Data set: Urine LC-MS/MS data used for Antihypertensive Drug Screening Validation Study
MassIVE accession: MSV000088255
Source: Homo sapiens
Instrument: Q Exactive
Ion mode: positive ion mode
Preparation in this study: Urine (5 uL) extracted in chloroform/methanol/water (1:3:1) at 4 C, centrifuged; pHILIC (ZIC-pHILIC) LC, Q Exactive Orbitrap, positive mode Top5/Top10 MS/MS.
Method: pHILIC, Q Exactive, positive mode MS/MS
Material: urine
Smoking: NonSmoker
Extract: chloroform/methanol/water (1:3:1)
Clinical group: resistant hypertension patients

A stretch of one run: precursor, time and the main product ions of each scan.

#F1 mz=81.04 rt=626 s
[53.998,0.32] / [54.034,1.00]

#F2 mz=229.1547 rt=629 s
[58.065,0.11] / [60.081,0.05] /
[68.050,0.03] / [70.065,0.90] /
[96.081,0.06] / [114.055,0.04] /
[114.091,0.03] / [124.076,0.02] /
[132.065,0.03] / [142.086,0.31] /
[229.153,1.00]

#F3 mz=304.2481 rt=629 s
[53.002,0.04] / [55.054,0.10] /
[69.070,0.70] / [83.085,0.03] /
[111.116,1.00] / [199.169,0.14]

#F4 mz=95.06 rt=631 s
[53.998,1.00] / [54.034,0.63] /
[68.050,0.18] / [87.097,0.03] /
[95.060,0.79]

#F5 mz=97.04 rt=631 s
[57.046,0.37] / [70.065,1.00] /
[97.040,0.83]

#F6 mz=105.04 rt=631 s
[58.066,0.31] / [59.069,1.00] /
[70.065,0.02]

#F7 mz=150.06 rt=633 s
[67.054,0.03] / [94.065,0.50] /
[122.060,1.00] / [139.000,0.03]

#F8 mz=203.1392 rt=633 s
[58.065,0.07] / [72.044,0.09] /
[98.060,0.06] / [100.075,1.00] /
[125.108,0.03] / [126.092,0.11] /
[185.129,0.04] / [186.113,0.04] /
[203.138,0.45]

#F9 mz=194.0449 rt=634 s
[53.002,0.07] / [59.049,0.03] /
[65.039,0.14] / [71.073,0.03] /
[72.081,0.07] / [92.050,0.06] /
[93.033,0.07] / [110.060,0.04] /
[120.044,0.21] / [121.028,0.21] /
[148.039,1.00] / [194.044,0.42]

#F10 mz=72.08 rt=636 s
[53.039,0.01] / [55.055,0.19] /
[56.050,0.02] / [57.058,0.11] /
[72.081,1.00]

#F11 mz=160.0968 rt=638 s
[58.066,0.13] / [70.065,0.03] /
[72.081,0.03] / [73.084,0.01] /
[82.065,0.02] / [88.075,0.22] /
[96.081,0.01] / [100.075,0.03] /
[102.055,0.02] / [114.092,0.03] /
[160.097,1.00]

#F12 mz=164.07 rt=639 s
[61.011,0.39] / [73.010,0.04] /
[82.014,0.08] / [87.044,0.18] /
[100.024,1.00] / [101.005,0.03] /
[118.035,0.74] / [119.016,0.19] /
[121.097,0.02] / [123.040,0.15] /
[141.051,0.09] / [147.048,0.49] /
[162.137,0.02]

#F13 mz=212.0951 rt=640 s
[53.002,0.02] / [58.065,0.15] /
[59.049,0.02] / [70.065,0.01] /
[72.081,0.13] / [86.096,0.01] /
[88.075,0.04] / [90.091,0.09] /
[123.011,0.14] / [141.021,0.01] /
[166.053,0.01] / [168.068,0.04] /
[212.096,1.00]

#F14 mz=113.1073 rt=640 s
[53.039,0.02] / [56.050,0.03] /
[58.066,0.12] / [68.050,0.02] /
[70.065,1.00] / [72.081,0.07] /
[79.054,0.02] / [81.057,0.06] /
[95.024,0.02] / [95.060,0.06] /
[96.081,0.58] / [113.107,0.35]

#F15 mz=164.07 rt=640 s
[61.011,0.55] / [73.010,0.11] /
[78.095,0.02] / [82.014,0.04] /
[87.044,0.20] / [100.024,1.00] /
[101.005,0.03] / [118.035,0.70] /
[119.016,0.27] / [121.066,0.03] /
[123.041,0.15] / [141.051,0.08] /
[147.048,0.89] / [164.072,0.03]

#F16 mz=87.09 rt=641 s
[53.039,0.12] / [58.065,0.05] /
[70.065,1.00] / [87.092,0.16]

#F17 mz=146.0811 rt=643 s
[67.042,0.04] / [72.080,0.03] /
[82.065,0.76] / [100.076,1.00] /
[146.080,0.47]

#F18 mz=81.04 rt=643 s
[53.998,0.34] / [54.034,1.00] /
[62.032,0.03]

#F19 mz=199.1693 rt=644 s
[53.003,0.08] / [55.055,0.18] /
[57.070,0.02] / [69.070,1.00] /
[83.086,0.02] / [111.116,0.64] /
[158.155,0.03]

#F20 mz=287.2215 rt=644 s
[53.003,0.06] / [55.055,0.29] /
[57.070,0.05] / [69.070,0.87] /
[86.956,0.05] / [111.116,1.00] /
[125.929,0.05] / [147.185,0.06] /
[171.203,0.06] / [283.214,0.06]

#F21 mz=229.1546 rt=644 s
[58.065,0.10] / [59.073,0.02] /
[60.081,0.06] / [68.050,0.03] /
[70.065,0.77] / [96.081,0.08] /
[114.055,0.05] / [114.091,0.03] /
[124.076,0.02] / [132.065,0.02] /
[142.086,0.28] / [229.153,1.00]

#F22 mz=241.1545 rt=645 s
[58.066,0.27] / [70.065,0.06] /
[72.080,0.01] / [84.081,0.13] /
[98.096,0.01] / [100.112,0.01] /
[125.108,0.01] / [128.107,0.03] /
[144.101,0.01] / [168.101,0.01] /
[171.111,0.01] / [196.097,0.05] /
[241.153,1.00]

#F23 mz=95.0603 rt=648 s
[53.998,1.00] / [54.034,0.63] /
[68.050,0.11] / [95.060,0.75]

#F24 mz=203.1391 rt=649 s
[58.065,0.09] / [72.044,0.05] /
[72.080,0.02] / [84.081,0.08] /
[98.060,0.04] / [100.075,1.00] /
[112.112,0.09] / [126.092,0.11] /
[128.953,0.23] / [129.139,0.03] /
[143.119,0.02] / [186.113,0.03] /
[203.141,0.47]

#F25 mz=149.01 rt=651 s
[57.063,0.02] / [59.049,0.04] /
[62.929,0.54] / [73.065,0.11] /
[104.001,0.03] / [107.987,0.03] /
[121.967,0.06] / [125.997,1.00]

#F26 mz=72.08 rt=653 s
[55.055,0.21] / [56.050,0.02] /
[57.058,0.11] / [72.081,1.00]

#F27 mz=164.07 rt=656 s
[60.081,0.03] / [61.011,0.29] /
[73.010,0.04] / [77.008,0.03] /
[82.014,0.08] / [87.044,0.09] /
[100.024,1.00] / [118.035,0.73] /
[119.016,0.14] / [123.041,0.17] /
[141.051,0.10] / [147.048,0.37] /
[164.069,0.02]

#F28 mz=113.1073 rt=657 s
[53.039,0.03] / [56.050,0.06] /
[58.065,0.12] / [68.050,0.02] /
[70.065,1.00] / [72.081,0.13] /
[74.096,0.35] / [79.054,0.04] /
[81.057,0.07] / [95.060,0.02] /
[96.081,0.65] / [103.955,0.03] /
[111.116,0.03] / [113.108,0.39]

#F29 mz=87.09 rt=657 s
[53.039,0.12] / [58.066,0.07] /
[70.065,1.00] / [87.092,0.19]

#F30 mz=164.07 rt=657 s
[61.011,0.16] / [73.010,0.03] /
[82.014,0.07] / [87.044,0.04] /
[100.024,1.00] / [118.035,0.72] /
[119.016,0.04] / [122.048,0.02] /
[123.040,0.15] / [141.051,0.09] /
[147.048,0.23]

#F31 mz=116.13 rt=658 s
[70.065,1.00] / [72.081,0.11] /
[73.084,0.02]

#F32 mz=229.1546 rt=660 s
[58.066,0.09] / [60.081,0.06] /
[68.050,0.03] / [70.065,0.76] /
[96.081,0.07] / [114.056,0.04] /
[114.091,0.04] / [124.076,0.03] /
[132.067,0.02] / [142.087,0.28] /
[229.153,1.00]

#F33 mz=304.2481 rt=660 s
[53.003,0.07] / [55.055,0.12] /
[69.070,0.84] / [83.086,0.04] /
[111.116,1.00] / [199.169,0.13]

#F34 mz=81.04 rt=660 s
[53.998,0.31] / [54.034,1.00]

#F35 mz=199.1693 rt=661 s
[53.003,0.11] / [55.055,0.13] /
[69.070,1.00] / [83.086,0.03] /
[111.116,0.70] / [199.169,0.02]

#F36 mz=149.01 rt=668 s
[59.049,0.03] / [62.929,0.38] /
[73.065,0.12] / [121.965,0.05] /
[125.998,1.00]

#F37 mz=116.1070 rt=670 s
[55.055,0.09] / [56.058,0.08] /
[70.065,0.58] / [72.081,1.00] /
[73.084,0.23] / [74.096,0.04] /
[75.100,0.08] / [98.097,0.04] /
[116.108,0.05]

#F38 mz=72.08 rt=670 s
[53.039,0.01] / [55.055,0.21] /
[56.050,0.01] / [57.058,0.12] /
[72.081,1.00]

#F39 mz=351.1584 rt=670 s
[57.034,0.03] / [60.081,0.04] /
[84.081,0.03] / [85.029,1.00] /
[144.103,0.03] / [171.065,0.29] /
[351.159,0.58]

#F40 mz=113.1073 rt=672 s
[53.039,0.07] / [56.050,0.06] /
[58.066,0.13] / [70.065,1.00] /
[72.081,0.03] / [81.057,0.06] /
[95.060,0.06] / [96.081,0.63] /
[113.107,0.35]

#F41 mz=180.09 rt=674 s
[56.965,1.00] / [97.991,0.11] /
[116.002,0.13] / [134.012,0.04] /
[180.090,0.12]

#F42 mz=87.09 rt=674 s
[53.039,0.10] / [58.065,0.06] /
[70.065,1.00] / [87.092,0.17]

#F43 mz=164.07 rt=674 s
[82.014,0.02] / [100.024,1.00] /
[118.035,0.63] / [119.016,0.25] /
[123.040,0.15] / [141.051,0.10] /
[147.048,0.11] / [156.200,0.02]

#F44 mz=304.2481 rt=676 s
[53.002,0.04] / [55.054,0.10] /
[69.070,0.66] / [71.049,0.03] /
[83.085,0.03] / [111.116,1.00] /
[199.169,0.13]

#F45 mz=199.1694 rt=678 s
[53.003,0.07] / [55.055,0.17] /
[69.070,1.00] / [74.096,0.02] /
[111.117,0.69] / [158.153,0.03]

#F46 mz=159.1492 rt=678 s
[55.054,0.17] / [60.081,0.04] /
[70.065,0.22] / [72.081,1.00] /
[83.049,0.19] / [86.084,0.17] /
[98.096,0.33] / [100.075,0.13] /
[115.123,0.18] / [116.107,0.33] /
[121.095,0.03] / [125.892,0.03] /
[142.124,0.07] / [159.150,0.35]

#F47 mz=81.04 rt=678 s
[52.905,0.03] / [53.998,0.32] /
[54.034,1.00]

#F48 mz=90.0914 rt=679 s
[55.055,0.05] / [57.057,0.03] /
[70.065,0.11] / [72.081,1.00] /
[90.091,0.47]

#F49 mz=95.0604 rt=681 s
[53.998,1.00] / [54.034,0.68] /
[68.050,0.17] / [95.060,0.78]

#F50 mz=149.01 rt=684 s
[59.049,0.03] / [62.929,0.51] /
[73.065,0.06] / [94.026,0.03] /
[121.967,0.12] / [125.998,1.00]

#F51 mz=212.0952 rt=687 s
[53.002,0.02] / [58.065,0.16] /
[59.049,0.03] / [70.065,0.01] /
[72.081,0.11] / [86.096,0.01] /
[88.075,0.03] / [90.091,0.08] /
[123.011,0.13] / [141.021,0.01] /
[168.069,0.03] / [212.096,1.00]

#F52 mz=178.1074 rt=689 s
[58.066,0.06] / [59.073,0.04] /
[60.081,0.15] / [60.093,0.03] /
[62.982,0.04] / [73.028,0.05] /
[73.912,0.03] / [102.092,0.31] /
[119.034,0.14] / [132.103,0.03] /
[136.950,0.04] / [178.108,1.00]

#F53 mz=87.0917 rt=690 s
[53.039,0.13] / [58.066,0.07] /
[70.065,1.00] / [87.092,0.16]

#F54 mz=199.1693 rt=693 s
[53.002,0.10] / [55.054,0.12] /
[69.070,1.00] / [71.049,0.03] /
[83.086,0.02] / [111.116,0.59] /
[181.071,0.02]

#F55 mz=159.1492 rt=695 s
[55.054,0.25] / [70.065,0.19] /
[72.081,1.00] / [83.049,0.25] /
[86.084,0.22] / [88.075,0.03] /
[98.096,0.35] / [100.075,0.16] /
[115.123,0.21] / [116.107,0.40] /
[142.123,0.14] / [159.150,0.40]

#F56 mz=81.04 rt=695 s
[53.998,0.31] / [54.034,1.00] /
[71.901,0.04]

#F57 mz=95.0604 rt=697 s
[53.998,1.00] / [54.034,0.57] /
[68.050,0.13] / [84.091,0.03] /
[95.060,0.89]

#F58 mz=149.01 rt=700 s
[59.049,0.05] / [62.929,0.44] /
[73.065,0.06] / [103.012,0.06] /
[107.986,0.03] / [121.965,0.13] /
[125.998,1.00]

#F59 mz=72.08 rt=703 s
[53.039,0.01] / [55.055,0.24] /
[56.050,0.02] / [57.058,0.14] /
[72.081,1.00]

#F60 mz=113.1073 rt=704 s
[53.039,0.03] / [56.050,0.05] /
[58.066,0.13] / [70.065,1.00] /
[72.081,0.06] / [79.054,0.03] /
[81.057,0.03] / [94.065,0.02] /
[95.060,0.03] / [96.081,0.55] /
[113.107,0.37]
